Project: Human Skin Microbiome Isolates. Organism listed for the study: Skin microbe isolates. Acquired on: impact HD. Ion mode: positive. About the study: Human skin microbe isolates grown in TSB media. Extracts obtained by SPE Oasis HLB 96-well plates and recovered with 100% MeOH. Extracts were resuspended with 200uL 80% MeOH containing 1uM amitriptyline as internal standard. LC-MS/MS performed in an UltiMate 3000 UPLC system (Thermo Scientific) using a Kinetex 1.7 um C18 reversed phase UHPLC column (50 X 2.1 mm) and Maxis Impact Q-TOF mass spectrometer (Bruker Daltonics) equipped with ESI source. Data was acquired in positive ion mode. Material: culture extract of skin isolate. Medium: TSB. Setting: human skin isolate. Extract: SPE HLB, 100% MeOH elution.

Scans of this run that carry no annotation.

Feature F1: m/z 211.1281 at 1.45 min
70.036 57
72.014 12
86.068 28
91.026 5
92.994 7
98.034 54
109.064 6
110.066 5
112.002 8
114.067 38
115.027 5
123.000 13
125.047 5
127.064 9
130.976 5
135.002 9
137.050 16
138.105 80
139.109 5
146.953 5
150.947 7
153.045 25
154.053 100
155.056 5
155.133 25
166.103 8
169.055 7
183.131 35
194.096 8
197.113 5
211.128 89

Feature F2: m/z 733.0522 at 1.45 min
82.952 2
112.967 4
115.013 3
130.979 33
131.984 1
148.991 26
149.993 1
150.990 2
167.003 14
223.033 2
280.085 1
348.993 1
367.000 1
376.707 3
377.010 44
378.016 2
379.006 3
386.012 14
397.020 6
539.993 1
602.022 10
603.035 1
622.029 100
623.032 15
624.036 3
641.001 3
641.501 2
644.011 41
645.013 7
677.976 2
698.001 2

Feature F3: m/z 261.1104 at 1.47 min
70.036 9
86.032 3
91.028 11
92.994 2
98.034 16
98.949 19
103.027 3
107.024 100
108.028 7
110.047 3
112.005 3
113.046 18
114.032 5
116.962 8
118.041 2
119.025 14
120.057 19
122.036 3
130.980 3
134.974 3
136.054 76
137.056 4
144.059 3
146.039 7
147.023 6
148.991 4
153.046 8
154.053 49
155.060 22
156.060 3
170.048 19
170.077 3
188.054 5
188.089 9
233.113 5
261.110 8

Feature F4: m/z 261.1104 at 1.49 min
70.036 13
84.053 2
86.034 3
91.027 16
98.034 19
98.949 17
103.029 2
107.024 100
108.027 7
112.003 2
113.046 17
114.029 4
116.962 6
119.025 14
120.028 2
120.057 11
122.036 3
126.054 2
130.978 4
134.975 3
136.053 73
137.056 7
146.039 5
147.022 4
148.991 4
153.046 4
154.053 40
155.061 29
156.064 2
169.116 2
170.049 15
170.076 2
188.089 7
197.110 2
233.114 3
261.110 9

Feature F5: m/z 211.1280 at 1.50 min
70.036 71
72.016 5
86.070 23
91.027 8
92.993 6
98.034 61
104.986 14
110.038 10
114.066 44
116.989 6
123.001 24
127.064 9
130.042 6
130.979 8
132.935 7
132.983 6
135.002 18
137.049 9
138.106 74
140.119 6
148.952 5
149.923 5
150.950 8
153.045 20
154.054 100
155.059 10
155.134 17
161.019 6
166.105 8
183.129 30
194.101 6
209.108 9
211.128 72

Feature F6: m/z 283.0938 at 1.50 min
70.036 6
83.033 2
84.053 3
86.069 4
98.950 10
110.049 8
112.966 15
116.961 11
118.977 3
130.979 100
131.983 3
134.976 3
136.055 4
136.992 3
148.991 72
167.004 28
183.131 5
185.015 4
191.005 40
192.013 2
197.110 4
209.017 26
210.024 3

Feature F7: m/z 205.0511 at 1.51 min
72.908 11
83.036 5
91.027 16
92.996 6
102.942 8
103.029 15
105.044 6
112.004 6
114.017 10
116.940 8
118.039 8
118.996 5
120.058 100
120.982 5
130.044 5
130.940 7
130.979 5
131.026 15
131.049 5
132.057 21
132.936 26
136.055 5
136.931 5
143.051 5
144.061 8
144.937 5
146.039 11
146.954 9
148.053 5
150.948 20
162.949 4
162.968 5
162.996 7
164.964 41
168.960 5
181.011 6

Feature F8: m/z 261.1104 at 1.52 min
70.036 13
86.032 4
91.028 8
96.018 2
98.034 11
98.950 15
103.028 2
107.024 100
108.028 7
110.046 3
112.002 3
113.046 14
114.030 3
116.962 6
119.026 16
120.057 16
127.063 2
130.980 4
134.973 3
136.054 88
137.056 5
146.038 4
147.023 7
148.991 4
153.044 4
154.053 40
155.060 24
156.060 2
164.050 3
170.049 15
170.077 4
188.055 2
188.090 8
197.112 3
233.114 5
261.110 8

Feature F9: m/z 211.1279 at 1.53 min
70.036 68
72.015 9
86.069 32
92.992 9
98.034 44
104.987 7
107.025 5
110.036 7
112.004 7
114.066 34
121.006 5
123.000 13
127.063 7
130.979 13
132.938 6
132.984 6
135.003 8
137.051 5
138.106 98
140.122 5
150.031 5
153.045 21
154.053 100
155.063 11
155.132 9
161.018 8
166.103 12
167.134 17
183.130 33
197.113 7
211.127 88

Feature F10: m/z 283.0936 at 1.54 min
70.037 4
98.950 22
100.965 8
110.047 6
112.967 13
116.959 9
118.977 5
129.080 2
130.979 100
134.975 5
141.079 3
148.991 74
158.955 3
164.965 4
167.003 37
185.015 4
191.005 49
209.016 18
227.028 2

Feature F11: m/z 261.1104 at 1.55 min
70.036 13
86.032 5
91.027 12
96.018 2
98.034 14
98.949 15
103.029 4
107.024 100
108.028 4
113.047 13
114.031 3
116.962 6
118.042 2
119.025 13
120.057 16
126.056 2
127.063 2
130.979 4
134.975 3
136.053 68
137.054 6
146.041 2
147.022 5
148.992 3
153.047 5
154.053 42
155.060 21
156.060 2
164.050 2
167.002 2
170.049 11
170.077 2
186.071 2
188.088 5
233.114 4
261.112 8

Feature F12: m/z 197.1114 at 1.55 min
70.036 37
71.041 4
72.052 15
72.908 3
98.034 23
98.949 20
99.039 3
100.051 14
107.024 11
112.002 5
113.047 3
116.962 6
120.059 2
124.089 49
124.995 8
126.055 4
127.063 3
130.937 3
132.935 21
134.973 6
136.053 5
137.048 4
141.116 12
142.932 2
147.000 5
150.948 12
152.087 5
153.045 20
154.053 100
155.059 9
155.955 6
168.959 3
169.114 26
173.966 3
180.082 7
197.111 28

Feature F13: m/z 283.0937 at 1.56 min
70.038 4
86.068 4
86.948 3
98.949 13
100.965 10
102.943 3
110.047 8
112.967 16
116.960 11
118.978 4
129.080 6
130.979 100
132.977 3
134.975 7
136.054 4
148.991 66
149.993 6
152.984 4
167.003 40
185.014 5
191.005 39
197.112 5
209.015 32
210.022 3

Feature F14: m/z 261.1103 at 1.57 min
70.036 13
86.033 6
91.028 11
96.017 3
98.034 13
98.949 16
103.029 4
107.024 100
108.028 6
110.047 2
112.003 4
113.047 15
114.030 5
116.963 7
119.026 16
120.057 16
121.042 3
125.049 3
126.057 2
130.979 4
131.026 3
134.973 3
136.054 71
137.055 6
147.023 8
148.991 2
153.044 6
154.053 40
155.060 25
156.064 2
164.051 2
170.049 17
170.075 3
188.089 9
233.113 4
261.109 7

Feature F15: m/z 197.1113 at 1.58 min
70.036 51
71.039 2
72.052 9
72.908 3
98.034 23
98.950 11
100.050 19
107.024 4
109.053 3
112.001 4
116.965 2
120.982 2
122.064 2
124.089 41
124.997 5
125.045 3
125.091 3
126.056 3
127.062 2
132.936 18
134.975 4
136.091 3
137.049 4
141.116 8
142.935 4
150.948 11
152.086 4
153.044 15
154.052 100
155.010 3
155.058 11
165.014 3
169.114 27
180.084 4
195.094 3
197.111 30

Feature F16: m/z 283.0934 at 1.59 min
70.036 6
86.951 3
98.949 14
100.965 5
112.966 11
116.963 4
118.979 6
120.056 3
130.979 79
132.983 3
134.974 6
148.991 100
150.988 3
155.060 3
167.003 36
185.018 4
191.006 47
197.114 4
209.016 25

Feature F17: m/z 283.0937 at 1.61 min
82.952 2
84.053 3
86.070 4
98.949 16
100.966 3
112.968 9
116.962 6
118.980 5
120.056 5
129.080 5
130.979 100
134.975 4
143.096 3
148.991 68
167.003 31
185.014 3
191.005 46
192.008 2
197.108 2
209.017 20

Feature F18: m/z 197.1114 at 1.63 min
70.036 42
70.928 2
71.038 1
72.051 14
72.908 2
82.038 1
91.026 2
98.034 28
98.949 6
99.037 2
100.050 9
107.025 5
109.063 2
111.961 1
112.002 5
116.962 4
124.089 42
124.997 3
125.049 3
125.092 4
126.055 3
127.064 2
132.938 2
134.976 2
137.050 5
141.116 10
142.932 4
150.947 5
152.086 6
153.045 22
154.053 100
155.057 7
169.114 28
180.083 5
195.099 2
197.112 27

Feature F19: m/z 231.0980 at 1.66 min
84.053 2
104.988 3
115.030 4
116.989 5
118.041 9
123.000 5
124.995 13
125.048 2
128.037 2
129.046 2
130.042 30
131.047 6
135.002 14
136.996 5
141.048 3
142.043 3
143.051 72
144.057 7
146.037 5
154.045 20
155.010 3
155.047 2
156.060 12
157.068 17
158.077 100
159.080 7
161.019 4
167.054 7
168.062 34
169.072 6
170.076 4
172.057 3
173.018 2
181.079 3
188.050 2
214.072 2

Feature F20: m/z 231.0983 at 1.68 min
84.053 5
91.025 2
104.988 2
106.981 2
115.030 3
116.990 3
117.035 5
118.041 7
120.056 2
123.001 6
124.997 8
125.048 2
129.047 2
130.042 19
135.002 8
136.997 4
141.047 2
142.047 2
143.052 51
144.057 14
146.039 8
154.044 17
155.009 3
155.051 3
156.059 16
157.067 10
158.076 100
159.079 6
167.053 8
168.061 34
169.070 6
172.056 4
188.053 3
209.046 3
212.022 2
214.069 2

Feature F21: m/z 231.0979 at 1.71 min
70.035 2
92.993 2
104.990 2
115.031 3
116.991 2
117.033 4
118.041 6
123.000 6
124.995 7
125.047 2
129.046 2
130.042 19
130.980 2
131.046 3
132.986 3
135.001 6
136.998 3
142.044 2
143.051 55
144.057 10
146.039 11
149.016 3
154.045 13
155.009 2
156.060 17
157.067 9
158.076 100
159.078 5
167.056 3
168.061 33
169.069 5
170.070 2
173.020 2
181.079 2
188.053 3
214.070 2

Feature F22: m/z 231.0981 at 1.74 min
115.031 2
116.040 1
116.989 2
117.034 4
118.041 5
122.999 4
124.996 4
129.048 2
130.042 22
130.980 1
131.047 2
135.000 5
136.996 2
141.045 2
142.045 1
143.051 49
144.057 14
146.038 14
149.019 1
150.948 1
154.044 16
155.011 1
155.051 4
156.059 9
157.068 10
158.076 100
159.079 10
167.054 4
168.061 39
169.068 8
170.075 3
181.077 2
188.053 4
196.057 2
212.019 1
214.072 2

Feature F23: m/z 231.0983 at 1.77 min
98.949 2
104.989 2
106.983 2
115.031 2
116.991 2
117.033 3
118.041 5
123.000 3
124.995 6
125.048 3
130.043 23
132.984 2
135.001 4
136.996 5
141.047 2
143.051 57
144.058 10
146.039 9
150.949 2
154.045 16
155.010 2
156.060 15
157.068 10
158.076 100
159.080 4
160.083 2
167.053 7
168.062 31
169.068 4
170.076 4
172.057 2
181.079 2
188.053 4
196.057 3
209.048 2
214.070 2

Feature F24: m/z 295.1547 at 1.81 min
84.055 2
86.070 2
91.027 21
98.949 3
107.024 3
109.042 1
110.048 3
116.961 1
118.039 1
119.025 18
120.029 2
129.081 1
130.042 3
130.978 1
131.048 1
132.935 2
136.053 100
137.058 5
148.990 4
164.964 2
167.002 3
190.111 1

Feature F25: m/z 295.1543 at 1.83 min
84.053 2
86.070 2
91.028 24
92.032 2
107.024 2
116.964 1
118.042 3
119.025 26
120.032 2
121.040 2
129.080 1
130.041 2
130.979 2
132.079 1
136.053 100
137.057 7
147.024 1
148.991 1

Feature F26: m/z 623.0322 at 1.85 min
125.968 4
269.924 5
287.936 5
289.931 7
290.916 4
291.927 5
311.936 4
329.949 4
331.944 13
333.940 4
351.952 9
353.948 5
373.957 5
393.964 23
395.959 5
413.971 14
415.966 13
455.984 19
457.980 7
475.989 23
477.985 39
540.004 100
541.005 10
558.015 33
623.031 85

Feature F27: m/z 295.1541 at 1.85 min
84.017 1
84.054 2
86.069 1
91.027 24
92.031 1
107.024 2
109.040 1
110.046 2
118.042 1
119.025 25
120.030 1
130.042 1
130.980 1
132.078 2
136.053 100
137.057 6
164.073 1
164.964 1
206.978 1
231.102 2

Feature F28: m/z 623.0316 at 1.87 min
125.968 4
269.924 4
274.920 4
287.935 5
289.932 9
290.916 5
291.927 4
311.938 4
329.949 5
331.944 14
333.940 4
351.952 9
352.936 4
353.947 5
373.957 5
393.964 24
395.958 4
413.971 15
415.967 14
455.983 20
457.979 7
475.989 23
477.986 41
478.981 4
540.004 100
541.005 9
558.015 32
623.031 82

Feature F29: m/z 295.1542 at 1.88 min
84.016 1
86.070 2
91.027 24
92.031 3
98.949 2
109.044 1
110.045 3
118.041 3
119.025 25
120.028 2
129.079 1
130.042 1
130.979 1
136.053 100
137.056 6
164.963 1

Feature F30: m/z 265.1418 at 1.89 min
72.051 56
92.993 6
100.982 5
110.046 5
112.000 4
120.057 100
121.061 7
129.078 7
130.978 20
132.935 9
136.054 6
144.987 5
146.075 5
148.993 5
163.000 5
164.965 6
166.066 22
175.026 6

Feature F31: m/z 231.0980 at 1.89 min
70.035 6
98.950 6
98.976 5
114.975 5
118.040 7
118.984 5
122.999 20
124.996 20
125.047 18
130.042 27
131.005 4
134.983 5
135.002 13
135.040 4
136.998 13
142.959 4
143.051 41
144.057 6
146.037 8
149.020 6
153.011 5
153.081 9
154.044 10
155.009 10
156.060 9
157.067 9
158.076 100
159.087 7
161.018 12
167.054 13
168.061 38
169.079 8
172.056 7
173.020 6
181.077 13
209.047 4

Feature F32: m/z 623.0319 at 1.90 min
125.968 5
269.924 5
287.936 4
289.932 8
290.916 5
291.927 4
311.938 4
329.948 5
331.944 14
333.940 4
351.952 10
352.936 4
353.947 6
373.957 5
393.964 23
395.961 4
413.971 14
415.966 14
455.983 22
457.979 6
475.990 24
477.985 40
478.984 4
540.004 100
541.006 9
558.015 34
623.031 82

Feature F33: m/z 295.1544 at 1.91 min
84.054 1
86.068 2
91.027 17
92.031 1
107.023 2
109.039 1
110.046 2
118.042 4
119.025 23
120.028 1
121.040 1
130.978 2
132.937 1
136.053 100
137.057 7
147.024 1
231.100 1

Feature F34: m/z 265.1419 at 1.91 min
70.035 4
72.052 54
86.070 4
92.994 8
98.948 7
98.994 4
101.913 4
112.005 4
112.966 4
120.057 100
121.061 4
130.978 12
131.028 4
132.937 12
136.050 4
142.935 5
146.076 8
148.991 8
150.947 7
162.997 5
164.966 6
166.069 11
167.002 5
174.952 4
175.028 4
193.967 4

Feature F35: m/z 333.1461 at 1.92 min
86.032 2
86.069 4
101.045 16
118.040 7
119.043 2
129.045 3
129.080 5
130.045 5
132.058 11
136.053 4
142.042 3
143.053 4
144.060 14
146.039 66
147.040 5
148.990 3
159.070 40
160.076 3
164.964 8
170.041 8
188.053 100
189.058 13
205.081 11
231.046 2
303.116 3

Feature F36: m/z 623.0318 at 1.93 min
125.969 4
245.923 3
269.924 5
287.936 4
289.932 9
290.917 5
291.928 5
309.942 3
311.937 4
329.950 4
331.944 13
333.940 4
349.955 3
351.952 11
352.936 4
353.947 5
373.957 4
391.969 3
393.964 26
395.960 4
413.971 16
415.966 14
455.983 22
457.979 7
475.990 23
477.985 41
478.980 3
540.004 100
541.006 9
558.015 33
623.032 80

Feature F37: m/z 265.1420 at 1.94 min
72.052 38
84.053 4
92.994 6
98.950 8
103.031 7
110.046 6
120.057 100
121.009 5
121.061 6
130.980 13
132.939 6
136.039 4
146.074 5
148.990 6
150.947 9
162.997 6
164.965 7
166.067 18
167.004 5
175.961 3
181.009 3
206.984 4
211.130 3
215.122 3

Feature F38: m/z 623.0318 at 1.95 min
125.968 4
269.925 5
287.936 5
289.931 7
290.917 5
291.927 4
311.937 3
329.949 5
331.944 15
333.940 5
351.952 9
352.936 3
353.946 5
373.957 5
391.968 4
393.964 24
395.961 4
413.971 15
415.966 14
455.983 22
457.978 6
475.990 24
477.985 38
478.982 4
540.004 100
541.006 9
558.015 32
623.031 81

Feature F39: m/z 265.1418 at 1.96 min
72.052 48
83.989 6
86.070 5
92.995 5
95.028 3
98.950 4
102.945 3
103.028 5
112.003 4
116.962 3
120.057 100
121.060 8
130.979 8
131.026 4
132.937 4
133.016 4
138.967 3
138.996 3
144.938 4
144.985 3
146.074 7
146.953 3
148.991 8
149.040 4
150.946 5
164.965 6
166.067 23
181.006 3
211.127 5

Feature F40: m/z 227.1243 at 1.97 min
68.020 17
70.036 12
80.021 10
86.032 80
86.069 15
92.994 21
98.951 11
104.987 20
106.983 16
112.002 9
112.965 12
114.030 38
114.067 25
116.989 15
118.986 11
123.000 37
124.089 16
124.995 49
125.048 100
135.000 46
136.092 33
136.996 11
142.959 10
148.991 15
153.012 9
153.082 34
153.116 13
154.103 10
155.009 19
161.018 15
167.004 10
170.048 44
181.078 82
199.127 39
210.094 9
227.124 81
